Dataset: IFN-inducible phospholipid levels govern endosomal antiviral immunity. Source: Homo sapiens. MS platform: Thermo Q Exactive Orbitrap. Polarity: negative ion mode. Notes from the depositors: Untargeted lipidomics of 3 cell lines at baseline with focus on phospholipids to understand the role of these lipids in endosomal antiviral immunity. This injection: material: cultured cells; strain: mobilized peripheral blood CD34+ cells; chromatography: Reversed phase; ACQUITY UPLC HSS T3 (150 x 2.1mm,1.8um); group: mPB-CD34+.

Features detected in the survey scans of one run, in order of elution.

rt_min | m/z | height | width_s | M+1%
15.01 | 231.944 | 2.1e4 | 128 | -
15.01 | 954.623 | 9.3e3 | 26 | -
15.01 | 543.361 | 8.6e3 | 43 | -
15.03 | 395.132 | 1.2e4 | 26 | -
15.03 | 915.694 | 1.2e4 | 57 | -
15.03 | 328.185 | 1.2e4 | 128 | -
15.03 | 1379.995 | 9.2e3 | 12 | -
15.03 | 404.106 | 8.8e3 | 12 | -
15.03 | 867.596 | 8.3e3 | 25 | -
15.03 | 448.139 | 8.1e3 | 15 | -
15.03 | 753.564 | 7.2e3 | 10 | -
15.06 | 829.536 | 2.2e4 | 14 | 42
15.06 | 342.200 | 8.9e3 | 12 | -
15.06 | 426.138 | 8.6e3 | 7 | -
15.06 | 855.563 | 8.2e3 | 14 | -
15.06 | 802.518 | 7.9e3 | 5 | -
15.06 | 350.196 | 7.7e3 | 34 | -
15.08 | 770.574 | 3.1e4 | 22 | 52
15.08 | 916.701 | 1.1e4 | 57 | -
15.08 | 225.150 | 8.7e3 | 37 | -
15.08 | 211.171 | 7.9e3 | 14 | -
15.08 | 606.451 | 7.1e3 | 14 | -
15.10 | 807.556 | 1.3e4 | 12 | -
15.10 | 1425.986 | 1.3e4 | 29 | -
15.10 | 1454.009 | 9.7e3 | 14 | -
15.10 | 717.575 | 7.4e3 | 15 | -
15.12 | 826.562 | 2.7e4 | 18 | 50
15.12 | 383.145 | 1.8e4 | 212 | -
15.12 | 891.683 | 1.7e4 | 82 | 81
15.12 | 473.308 | 1.0e4 | 54 | -
15.12 | 570.342 | 9.8e3 | 57 | -
15.12 | 385.173 | 9.4e3 | 12 | -
15.12 | 368.244 | 8.9e3 | 43 | -
15.12 | 587.510 | 8.3e3 | 11 | -
15.12 | 353.202 | 7.6e3 | 14 | -
15.15 | 877.667 | 3.5e4 | 217 | -
15.15 | 475.177 | 2.5e4 | 90 | -
15.15 | 718.542 | 2.3e4 | 17 | -
15.15 | 461.162 | 2.2e4 | 115 | -
15.15 | 206.007 | 1.8e4 | 203 | -
15.15 | 404.269 | 1.4e4 | 132 | -
15.15 | 745.489 | 1.0e4 | 30 | -
15.15 | 888.673 | 9.3e3 | 8 | -
15.15 | 307.079 | 8.6e3 | 21 | -
15.15 | 797.514 | 8.5e3 | 21 | -
15.15 | 469.268 | 8.0e3 | 25 | -
15.15 | 756.468 | 6.8e3 | 8 | -
15.17 | 419.321 | 3.2e4 | 331 | -
15.17 | 759.620 | 2.6e4 | 231 | -
15.17 | 379.270 | 2.3e4 | 244 | -
15.17 | 189.017 | 2.2e4 | 103 | -
15.17 | 855.664 | 1.9e4 | 15 | -
15.17 | 393.286 | 1.8e4 | 188 | -
15.17 | 933.730 | 1.6e4 | 120 | 68
15.17 | 875.717 | 1.5e4 | 51 | -
15.17 | 1426.989 | 1.1e4 | 23 | -
15.17 | 196.994 | 1.1e4 | 26 | -
15.17 | 979.681 | 9.3e3 | 11 | 95
15.17 | 584.357 | 8.9e3 | 14 | -
15.19 | 1452.002 | 1.8e4 | 18 | -
15.19 | 409.407 | 1.5e4 | 8 | -
15.19 | 921.717 | 1.3e4 | 57 | -
15.19 | 765.585 | 1.0e4 | 14 | -
15.19 | 453.306 | 1.0e4 | 15 | -
15.19 | 455.252 | 9.4e3 | 10 | -
15.19 | 951.649 | 9.2e3 | 30 | -
15.19 | 1011.653 | 7.5e3 | 11 | -
15.19 | 214.190 | 7.2e3 | 11 | -
15.22 | 846.626 | 2.7e4 | 17 | 49
15.22 | 858.626 | 1.6e4 | 15 | 50
15.22 | 719.546 | 1.4e4 | 15 | -
15.22 | 942.702 | 1.2e4 | 41 | -
15.22 | 537.324 | 1.0e4 | 11 | -
15.22 | 474.340 | 8.7e3 | 14 | -
15.22 | 494.362 | 8.5e3 | 34 | -
15.24 | 919.605 | 3.9e4 | 12 | 88
15.24 | 203.033 | 1.6e4 | 73 | -
15.24 | 869.680 | 1.3e4 | 12 | -
15.24 | 856.667 | 1.3e4 | 12 | -
15.24 | 937.634 | 1.1e4 | 36 | -
15.24 | 433.256 | 1.1e4 | 14 | -
15.26 | 1453.006 | 1.8e4 | 19 | -
15.26 | 877.558 | 1.6e4 | 12 | -
15.26 | 694.639 | 1.1e4 | 7 | -
15.26 | 431.197 | 8.6e3 | 10 | -
15.29 | 184.938 | 3.9e4 | 10 | -
15.29 | 535.388 | 1.8e4 | 14 | -
15.29 | 186.933 | 1.7e4 | 6 | -
15.29 | 185.911 | 1.1e4 | 8 | -
15.31 | 182.964 | 4.2e4 | 15 | -
15.31 | 373.012 | 3.8e4 | 8 | -
15.31 | 303.962 | 3.5e4 | 4 | -
15.31 | 242.967 | 3.5e4 | 4 | -
15.31 | 208.951 | 3.4e4 | 6 | -
15.31 | 384.968 | 3.3e4 | 4 | -
15.31 | 226.954 | 3.2e4 | 14 | -
15.31 | 176.970 | 2.9e4 | 185 | -
15.31 | 184.961 | 2.6e4 | 7 | -
15.31 | 228.951 | 2.4e4 | 6 | -
15.31 | 244.966 | 2.3e4 | 7 | -
